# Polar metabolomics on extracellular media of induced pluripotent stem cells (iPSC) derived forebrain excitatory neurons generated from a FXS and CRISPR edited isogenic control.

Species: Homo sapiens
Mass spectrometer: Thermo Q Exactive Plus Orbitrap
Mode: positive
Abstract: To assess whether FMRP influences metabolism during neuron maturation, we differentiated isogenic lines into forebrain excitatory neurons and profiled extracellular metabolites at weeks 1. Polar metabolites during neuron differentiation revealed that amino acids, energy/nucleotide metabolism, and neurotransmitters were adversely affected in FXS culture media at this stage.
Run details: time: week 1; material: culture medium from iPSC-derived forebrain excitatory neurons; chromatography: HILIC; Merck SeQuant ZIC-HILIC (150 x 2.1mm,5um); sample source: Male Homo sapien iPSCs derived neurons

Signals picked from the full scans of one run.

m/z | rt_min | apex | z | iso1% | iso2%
138.103 | 0.49 | 1.2e5 | - | - | -
167.093 | 0.49 | 1.2e5 | - | - | -
159.121 | 0.49 | 4.7e4 | - | - | -
164.118 | 0.49 | 3.7e4 | - | - | -
154.050 | 0.49 | 3.7e4 | - | - | -
207.107 | 0.49 | 3.3e4 | - | - | -
208.119 | 0.49 | 3.2e4 | - | - | -
663.453 | 0.49 | 3.1e4 | - | - | -
178.072 | 0.49 | 3.0e4 | - | - | -
186.112 | 0.49 | 2.9e4 | - | - | -
211.108 | 0.49 | 2.8e4 | - | - | -
212.106 | 0.51 | 4.4e4 | - | - | -
240.170 | 0.51 | 3.2e4 | - | - | -
212.139 | 0.51 | 2.8e4 | - | - | -
95.086 | 0.51 | 2.8e4 | - | - | -
121.076 | 0.54 | 1.2e5 | - | - | -
269.211 | 0.54 | 3.6e4 | - | - | -
74.072 | 0.54 | 3.4e4 | - | - | -
182.129 | 0.54 | 3.1e4 | - | - | -
176.107 | 0.56 | 2.9e4 | - | - | -
261.088 | 0.56 | 2.7e4 | - | - | -
200.128 | 0.58 | 4.4e4 | - | - | -
234.149 | 0.58 | 3.3e4 | - | - | -
134.118 | 0.58 | 3.1e4 | - | - | -
191.085 | 0.61 | 3.5e4 | - | - | -
178.036 | 0.61 | 3.0e4 | - | - | -
114.128 | 0.66 | 2.6e5 | - | - | -
112.112 | 0.66 | 1.8e5 | - | - | -
192.077 | 0.66 | 3.8e4 | - | - | -
71.061 | 0.66 | 3.7e4 | - | - | -
198.124 | 0.66 | 3.3e4 | - | - | -
230.139 | 0.66 | 3.2e4 | - | - | -
211.144 | 0.66 | 3.1e4 | - | - | -
193.002 | 0.66 | 2.7e4 | - | - | -
210.124 | 0.66 | 2.7e4 | - | - | -
106.087 | 0.68 | 2.5e5 | - | - | -
156.113 | 0.68 | 3.7e4 | - | - | -
177.066 | 0.68 | 3.7e4 | - | - | -
152.093 | 0.68 | 3.6e4 | - | - | -
229.119 | 0.68 | 3.3e4 | - | - | -
208.108 | 0.68 | 3.2e4 | - | - | -
156.138 | 0.68 | 3.2e4 | - | - | -
177.102 | 0.68 | 2.6e4 | - | - | -
102.055 | 0.71 | 3.7e4 | - | - | -
105.074 | 0.71 | 3.5e4 | - | - | -
180.088 | 0.71 | 3.3e4 | - | - | -
101.116 | 0.71 | 2.8e4 | - | - | -
550.629 | 0.71 | 2.8e4 | - | - | -
124.112 | 0.71 | 2.6e4 | - | - | -
225.123 | 0.73 | 4.8e4 | - | - | -
84.064 | 0.75 | 3.7e4 | - | - | -
118.074 | 0.75 | 3.2e4 | - | - | -
98.985 | 0.75 | 3.1e4 | - | - | -
147.080 | 0.75 | 2.6e4 | - | - | -
223.119 | 0.78 | 3.9e4 | - | - | -
130.154 | 0.80 | 8.1e4 | - | - | -
131.156 | 0.80 | 5.2e4 | - | - | -
168.102 | 0.80 | 4.0e4 | - | - | -
190.098 | 0.80 | 3.9e4 | - | - | -
179.081 | 0.80 | 3.7e4 | - | - | -
169.142 | 0.80 | 3.4e4 | - | - | -
212.106 | 0.83 | 4.2e4 | - | - | -
221.074 | 0.83 | 3.8e4 | - | - | -
257.960 | 0.83 | 2.8e4 | - | - | -
206.117 | 0.83 | 2.5e4 | - | - | -
148.087 | 0.85 | 2.0e5 | - | - | -
164.082 | 0.85 | 1.1e5 | - | - | -
168.076 | 0.85 | 9.9e4 | - | - | -
141.983 | 0.85 | 4.0e4 | - | - | -
106.065 | 0.85 | 3.6e4 | - | - | -
86.072 | 0.85 | 3.1e4 | - | - | -
137.059 | 0.85 | 3.1e4 | - | - | -
139.061 | 0.85 | 2.7e4 | - | - | -
192.124 | 0.85 | 2.6e4 | - | - | -
321.115 | 0.85 | 2.5e4 | - | - | -
151.098 | 0.87 | 2.3e5 | - | - | -
143.118 | 0.87 | 9.0e4 | - | - | -
182.118 | 0.87 | 4.8e4 | - | - | -
232.170 | 0.87 | 3.5e4 | - | - | -
162.066 | 0.87 | 3.3e4 | - | - | -
421.173 | 0.90 | 3.4e4 | - | - | -
219.124 | 0.90 | 3.0e4 | - | - | -
130.154 | 0.92 | 8.7e4 | - | - | -
156.138 | 0.95 | 4.1e4 | - | - | -
158.040 | 0.95 | 3.9e4 | - | - | -
160.076 | 0.95 | 3.8e4 | - | - | -
117.074 | 0.95 | 3.2e4 | - | - | -
109.040 | 0.95 | 3.2e4 | - | - | -
423.182 | 0.95 | 2.9e4 | - | - | -
165.066 | 0.95 | 2.8e4 | - | - | -
118.082 | 0.97 | 1.0e5 | - | - | -
234.918 | 0.97 | 5.2e4 | - | - | -
186.113 | 0.97 | 4.1e4 | - | - | -
168.062 | 0.97 | 3.9e4 | - | - | -
335.158 | 0.97 | 3.4e4 | - | - | -
215.158 | 0.97 | 3.1e4 | - | - | -
269.211 | 0.97 | 2.5e4 | - | - | -
126.074 | 1.00 | 3.0e4 | - | - | -
184.064 | 1.00 | 2.6e4 | - | - | -
209.201 | 1.02 | 4.3e4 | - | - | -
141.085 | 1.02 | 3.2e4 | - | - | -
113.071 | 1.04 | 4.0e5 | - | - | -
150.077 | 1.04 | 1.2e5 | - | - | -
237.164 | 1.04 | 4.0e4 | - | - | -
88.051 | 1.04 | 3.6e4 | - | - | -
127.062 | 1.04 | 3.4e4 | - | - | -
73.085 | 1.04 | 3.4e4 | - | - | -
170.081 | 1.04 | 3.3e4 | - | - | -
208.170 | 1.04 | 3.2e4 | - | - | -
221.103 | 1.04 | 3.1e4 | - | - | -
126.111 | 1.04 | 2.9e4 | - | - | -
189.123 | 1.04 | 2.8e4 | - | - | -
170.129 | 1.07 | 4.4e4 | - | - | -
174.149 | 1.07 | 3.3e4 | - | - | -
238.180 | 1.07 | 3.0e4 | - | - | -
158.093 | 1.07 | 2.9e4 | - | - | -
193.002 | 1.09 | 2.6e4 | - | - | -
296.051 | 1.12 | 4.4e4 | - | - | -
438.379 | 1.12 | 3.0e4 | - | - | -
116.071 | 1.17 | 3.8e5 | - | - | -
213.123 | 1.17 | 4.4e4 | - | - | -
128.144 | 1.19 | 3.6e4 | - | - | -
180.088 | 1.19 | 3.0e4 | - | - | -
134.071 | 1.21 | 2.0e5 | - | - | -
197.103 | 1.21 | 3.3e4 | - | - | -
180.150 | 1.21 | 2.8e4 | - | - | -
178.130 | 1.24 | 5.1e4 | - | - | -
177.139 | 1.24 | 4.7e4 | - | - | -
108.064 | 1.24 | 4.3e4 | - | - | -
107.050 | 1.24 | 4.1e4 | - | - | -
175.144 | 1.24 | 3.8e4 | - | - | -
152.118 | 1.24 | 3.7e4 | - | - | -
147.080 | 1.24 | 3.4e4 | - | - | -
208.145 | 1.24 | 2.9e4 | - | - | -
188.107 | 1.24 | 2.6e4 | - | - | -
156.991 | 1.26 | 2.1e5 | - | - | -
157.989 | 1.26 | 6.8e4 | - | - | -
158.986 | 1.26 | 6.7e4 | - | - | -
107.967 | 1.26 | 4.4e4 | - | - | -
254.175 | 1.26 | 4.2e4 | - | - | -
203.184 | 1.26 | 3.8e4 | - | - | -
112.059 | 1.26 | 3.0e4 | - | - | -
134.097 | 1.26 | 2.9e4 | - | - | -
82.066 | 1.29 | 4.6e4 | - | - | -
144.113 | 1.29 | 4.4e4 | - | - | -
194.137 | 1.29 | 4.3e4 | - | - | -
197.129 | 1.29 | 4.1e4 | - | - | -
158.040 | 1.29 | 3.6e4 | - | - | -
208.023 | 1.31 | 6.7e4 | - | - | -
157.170 | 1.31 | 5.8e4 | - | - | -
128.090 | 1.31 | 5.4e4 | - | - | -
194.092 | 1.31 | 4.9e4 | - | - | -
192.077 | 1.31 | 4.9e4 | - | - | -
207.124 | 1.31 | 4.8e4 | - | - | -
164.071 | 1.31 | 4.4e4 | - | - | -
165.066 | 1.31 | 4.4e4 | - | - | -
154.050 | 1.31 | 4.3e4 | - | - | -
179.082 | 1.31 | 4.0e4 | - | - | -
160.087 | 1.31 | 3.9e4 | - | - | -
217.105 | 1.31 | 3.8e4 | - | - | -
207.107 | 1.31 | 3.8e4 | - | - | -
227.117 | 1.31 | 3.6e4 | - | - | -
114.111 | 1.31 | 3.6e4 | - | - | -
206.118 | 1.31 | 3.6e4 | - | - | -
106.065 | 1.31 | 3.5e4 | - | - | -
198.124 | 1.31 | 3.4e4 | - | - | -
174.055 | 1.31 | 3.3e4 | - | - | -
183.078 | 1.31 | 3.3e4 | - | - | -
210.124 | 1.31 | 3.3e4 | - | - | -
421.173 | 1.31 | 3.1e4 | - | - | -
125.038 | 1.31 | 3.1e4 | - | - | -
337.296 | 1.34 | 3.9e4 | - | - | -
199.108 | 1.34 | 3.7e4 | - | - | -
137.090 | 1.34 | 3.5e4 | - | - | -
230.139 | 1.34 | 3.5e4 | - | - | -
178.086 | 1.34 | 3.4e4 | - | - | -
145.097 | 1.36 | 1.1e5 | - | - | -
208.170 | 1.36 | 3.0e4 | - | - | -
200.093 | 1.36 | 3.0e4 | - | - | -
550.629 | 1.36 | 2.9e4 | - | - | -
159.077 | 1.38 | 4.0e4 | - | - | -
163.133 | 1.38 | 3.6e4 | - | - | -
423.182 | 1.38 | 2.6e4 | - | - | -
184.133 | 1.43 | 2.8e4 | - | - | -
140.107 | 1.46 | 3.6e4 | - | - | -
114.075 | 1.48 | 3.7e4 | - | - | -
168.946 | 1.48 | 3.5e4 | - | - | -
207.157 | 1.48 | 3.3e4 | - | - | -
178.072 | 1.48 | 3.2e4 | - | - | -
105.074 | 1.48 | 3.1e4 | - | - | -
219.124 | 1.48 | 3.0e4 | - | - | -
175.087 | 1.48 | 2.1e4 | - | - | -
187.144 | 1.51 | 3.9e4 | - | - | -
192.124 | 1.51 | 2.8e4 | - | - | -
118.082 | 1.53 | 9.9e4 | - | - | -
212.084 | 1.53 | 3.8e4 | - | - | -
134.118 | 1.53 | 3.8e4 | - | - | -
117.074 | 1.55 | 2.7e4 | - | - | -
141.085 | 1.55 | 2.7e4 | - | - | -
206.154 | 1.58 | 2.0e5 | - | - | -
141.983 | 1.58 | 3.9e4 | - | - | -
215.158 | 1.58 | 3.5e4 | - | - | -
193.002 | 1.58 | 3.1e4 | - | - | -
192.077 | 1.58 | 3.0e4 | - | - | -
192.113 | 1.58 | 2.8e4 | - | - | -
211.108 | 1.58 | 2.5e4 | - | - | -
221.074 | 1.60 | 3.6e4 | - | - | -
156.138 | 1.60 | 3.0e4 | - | - | -
180.150 | 1.60 | 2.7e4 | - | - | -
212.106 | 1.63 | 4.1e4 | - | - | -
169.069 | 1.63 | 3.8e4 | - | - | -
136.112 | 1.63 | 3.3e4 | - | - | -
277.095 | 1.63 | 3.2e4 | - | - | -
106.065 | 1.63 | 3.1e4 | - | - | -
225.123 | 1.65 | 3.3e4 | - | - | -
159.157 | 1.65 | 3.2e4 | - | - | -
149.074 | 1.68 | 5.5e4 | - | - | -
185.092 | 1.68 | 4.1e4 | - | - | -
200.128 | 1.68 | 3.8e4 | - | - | -
113.035 | 1.68 | 3.7e4 | - | - | -
368.425 | 1.68 | 3.6e4 | - | - | -
192.102 | 1.68 | 3.1e4 | - | - | -
203.184 | 1.68 | 2.8e4 | - | - | -
155.154 | 1.70 | 1.9e5 | - | - | -
234.918 | 1.70 | 3.8e4 | - | - | -
210.124 | 1.70 | 3.3e4 | - | - | -
203.093 | 1.70 | 2.5e4 | - | - | -
140.082 | 1.72 | 4.4e5 | 1 | 8 | -
198.149 | 1.72 | 4.1e5 | 1 | 13 | -
122.071 | 1.72 | 3.6e5 | 1 | 9 | -
101.071 | 1.72 | 3.2e5 | - | - | -
85.077 | 1.72 | 2.9e5 | - | - | -
126.066 | 1.72 | 2.8e5 | - | - | -
152.082 | 1.72 | 2.3e5 | - | - | -
138.066 | 1.72 | 2.3e5 | - | - | -
154.098 | 1.72 | 2.0e5 | - | - | -
146.118 | 1.72 | 1.3e5 | - | - | -
225.131 | 1.72 | 1.3e5 | - | - | -
199.217 | 1.72 | 1.2e5 | - | - | -
202.109 | 1.72 | 1.0e5 | - | - | -
128.107 | 1.72 | 9.9e4 | - | - | -
195.122 | 1.72 | 8.1e4 | - | - | -
178.131 | 1.72 | 6.1e4 | - | - | -
191.085 | 1.72 | 4.9e4 | - | - | -
222.149 | 1.72 | 4.8e4 | - | - | -
137.090 | 1.72 | 4.6e4 | - | - | -
180.077 | 1.72 | 4.5e4 | - | - | -
152.093 | 1.72 | 4.3e4 | - | - | -
194.104 | 1.72 | 4.1e4 | - | - | -
241.159 | 1.72 | 4.0e4 | - | - | -
438.379 | 1.72 | 3.8e4 | - | - | -
156.113 | 1.72 | 3.7e4 | - | - | -
162.066 | 1.72 | 3.3e4 | - | - | -
180.088 | 1.72 | 3.3e4 | - | - | -
87.100 | 1.72 | 3.1e4 | - | - | -
177.066 | 1.72 | 3.0e4 | - | - | -
209.013 | 1.72 | 3.0e4 | - | - | -
207.124 | 1.72 | 3.0e4 | - | - | -
136.051 | 1.72 | 2.8e4 | - | - | -
178.086 | 1.72 | 2.7e4 | - | - | -
208.119 | 1.72 | 2.6e4 | - | - | -
128.082 | 1.75 | 1.9e5 | - | - | -
182.190 | 1.75 | 9.8e4 | - | - | -
168.113 | 1.75 | 8.6e4 | - | - | -
182.092 | 1.75 | 7.5e4 | - | - | -
196.108 | 1.75 | 4.5e4 | - | - | -
144.077 | 1.75 | 4.0e4 | - | - | -
88.051 | 1.75 | 3.3e4 | - | - | -
186.944 | 1.75 | 2.7e4 | - | - | -
209.103 | 1.77 | 3.7e4 | - | - | -
550.628 | 1.77 | 3.6e4 | - | - | -
179.120 | 1.77 | 3.4e4 | - | - | -
214.984 | 1.77 | 3.3e4 | - | - | -
149.082 | 1.80 | 2.4e5 | - | - | -
125.082 | 1.80 | 1.8e5 | - | - | -
71.061 | 1.80 | 5.0e4 | - | - | -
168.102 | 1.80 | 4.9e4 | - | - | -
122.081 | 1.80 | 4.3e4 | - | - | -
230.139 | 1.80 | 3.9e4 | - | - | -
190.097 | 1.80 | 3.8e4 | - | - | -
135.055 | 1.80 | 3.6e4 | - | - | -
237.164 | 1.82 | 2.9e4 | - | - | -
311.126 | 1.85 | 5.7e4 | - | - | -
164.128 | 1.87 | 3.0e4 | - | - | -
371.101 | 1.89 | 1.6e5 | 1 | 35 | -
628.195 | 1.89 | 1.3e5 | 1 | 60 | 44
554.176 | 1.89 | 1.1e5 | 1 | 51 | -
702.213 | 1.89 | 9.6e4 | - | - | -
118.083 | 1.89 | 9.2e4 | - | - | -
776.232 | 1.89 | 7.0e4 | 1 | 79 | 59
445.120 | 1.89 | 6.4e4 | - | - | -
704.212 | 1.89 | 5.8e4 | - | - | -
463.131 | 1.89 | 5.7e4 | - | - | -
141.051 | 1.89 | 3.8e4 | - | - | -
297.082 | 1.92 | 8.1e4 | - | - | -
178.132 | 1.92 | 5.3e4 | - | - | -
708.511 | 1.92 | 5.1e4 | - | - | -
391.284 | 1.92 | 4.9e4 | - | - | -
170.165 | 1.92 | 4.2e4 | - | - | -
223.064 | 1.94 | 1.2e5 | - | - | -
452.249 | 1.94 | 5.8e4 | - | - | -
532.439 | 1.94 | 4.6e4 | - | - | -
505.411 | 1.97 | 3.6e5 | - | - | -
414.215 | 1.97 | 1.9e5 | - | - | -
434.312 | 1.97 | 1.6e5 | - | - | -
703.213 | 1.97 | 1.4e5 | - | - | -
378.212 | 1.97 | 1.2e5 | - | - | -
295.227 | 1.97 | 9.3e4 | - | - | -
133.101 | 1.97 | 9.2e4 | - | - | -
211.181 | 1.97 | 8.7e4 | - | - | -
279.232 | 1.97 | 7.4e4 | - | - | -
424.363 | 1.97 | 4.6e4 | - | - | -
404.207 | 1.99 | 4.2e5 | 1 | 27 | -
258.243 | 1.99 | 2.9e5 | - | - | -
105.070 | 1.99 | 2.4e5 | - | - | -
111.081 | 1.99 | 1.9e5 | - | - | -
109.101 | 1.99 | 1.5e5 | - | - | -
195.138 | 1.99 | 9.4e4 | - | - | -
398.241 | 2.01 | 2.4e5 | - | - | -
121.101 | 2.01 | 1.6e5 | - | - | -
362.217 | 2.01 | 1.1e5 | - | - | -
104.475 | 2.06 | 4.2e5 | - | - | -
97.026 | 2.06 | 2.9e5 | - | - | -
149.000 | 2.06 | 2.1e5 | - | - | -
109.051 | 2.06 | 1.9e5 | - | - | -
95.086 | 2.06 | 1.6e5 | - | - | -
494.130 | 2.06 | 1.2e5 | - | - | -
101.060 | 2.06 | 1.2e5 | - | - | -
71.049 | 2.09 | 4.1e5 | - | - | -
160.062 | 2.09 | 3.5e5 | - | - | -
104.362 | 2.09 | 3.2e5 | - | - | -
137.046 | 2.09 | 2.6e5 | - | - | -
681.231 | 2.09 | 2.5e5 | - | - | -
469.813 | 2.11 | 3.1e5 | - | - | -
470.465 | 2.11 | 2.9e5 | - | - | -
283.058 | 2.11 | 1.6e5 | - | - | -
255.159 | 2.11 | 1.4e5 | - | - | -
104.587 | 2.11 | 1.2e5 | - | - | -
206.112 | 2.13 | 4.0e5 | - | - | -
195.005 | 2.13 | 3.2e5 | - | - | -
470.069 | 2.13 | 2.9e5 | - | - | -
117.785 | 2.13 | 2.1e5 | - | - | -
265.033 | 2.13 | 1.9e5 | - | - | -
223.154 | 2.13 | 1.7e5 | - | - | -
213.016 | 2.13 | 1.5e5 | - | - | -
135.053 | 2.13 | 1.5e5 | - | - | -
240.180 | 2.16 | 4.0e5 | - | - | -
514.108 | 2.16 | 2.2e5 | - | - | -
206.117 | 2.16 | 2.0e5 | - | - | -
137.096 | 2.16 | 1.3e5 | - | - | -
456.129 | 2.18 | 2.9e5 | - | - | -
470.251 | 2.20 | 1.4e5 | - | - | -
336.202 | 2.20 | 1.1e5 | - | - | -
141.091 | 2.20 | 9.9e4 | - | - | -
192.102 | 2.20 | 6.2e4 | - | - | -
121.101 | 2.23 | 1.3e5 | - | - | -
169.086 | 2.23 | 1.3e5 | - | - | -
458.143 | 2.23 | 7.8e4 | - | - | -
398.240 | 2.23 | 7.8e4 | - | - | -
520.333 | 2.23 | 7.5e4 | - | - | -
133.101 | 2.23 | 6.6e4 | - | - | -
95.061 | 2.25 | 3.5e5 | - | - | -
97.065 | 2.25 | 2.8e5 | - | - | -
115.076 | 2.25 | 1.9e5 | - | - | -
155.107 | 2.25 | 9.2e4 | - | - | -
984.245 | 2.25 | 8.8e4 | - | - | -
682.233 | 2.25 | 8.0e4 | - | - | -
109.065 | 2.25 | 7.4e4 | - | - | -
352.232 | 2.25 | 6.4e4 | - | - | -
414.215 | 2.25 | 6.1e4 | - | - | -
300.109 | 2.25 | 5.1e4 | - | - | -
120.081 | 2.27 | 3.6e5 | - | - | -
288.253 | 2.27 | 3.0e5 | 1 | 20 | -
166.086 | 2.27 | 2.8e5 | - | - | -
109.101 | 2.27 | 1.3e5 | - | - | -
400.244 | 2.27 | 9.6e4 | - | - | -
163.112 | 2.27 | 9.5e4 | - | - | -
209.154 | 2.27 | 7.0e4 | - | - | -
133.079 | 2.27 | 6.3e4 | - | - | -
442.112 | 2.30 | 3.1e5 | - | - | -
476.306 | 2.30 | 1.3e5 | - | - | -
139.075 | 2.30 | 9.6e4 | - | - | -
703.213 | 2.30 | 9.0e4 | - | - | -
183.102 | 2.30 | 8.7e4 | - | - | -
179.107 | 2.30 | 5.6e4 | - | - | -
171.109 | 2.30 | 5.3e4 | - | - | -
227.128 | 2.30 | 5.2e4 | - | - | -
208.169 | 2.30 | 4.9e4 | - | - | -
244.191 | 2.32 | 4.0e5 | - | - | -
432.280 | 2.32 | 1.5e5 | - | - | -
154.123 | 2.32 | 5.4e4 | - | - | -
304.248 | 2.35 | 3.6e5 | - | - | -
778.284 | 2.35 | 2.7e5 | 1 | 47 | -
388.254 | 2.35 | 2.2e5 | - | - | -
202.144 | 2.35 | 1.4e5 | - | - | -
279.170 | 2.35 | 1.3e5 | - | - | -
156.138 | 2.35 | 8.9e4 | - | - | -
168.065 | 2.35 | 5.5e4 | - | - | -
869.237 | 2.37 | 2.8e5 | 1 | 53 | -
139.123 | 2.37 | 2.6e5 | - | - | -
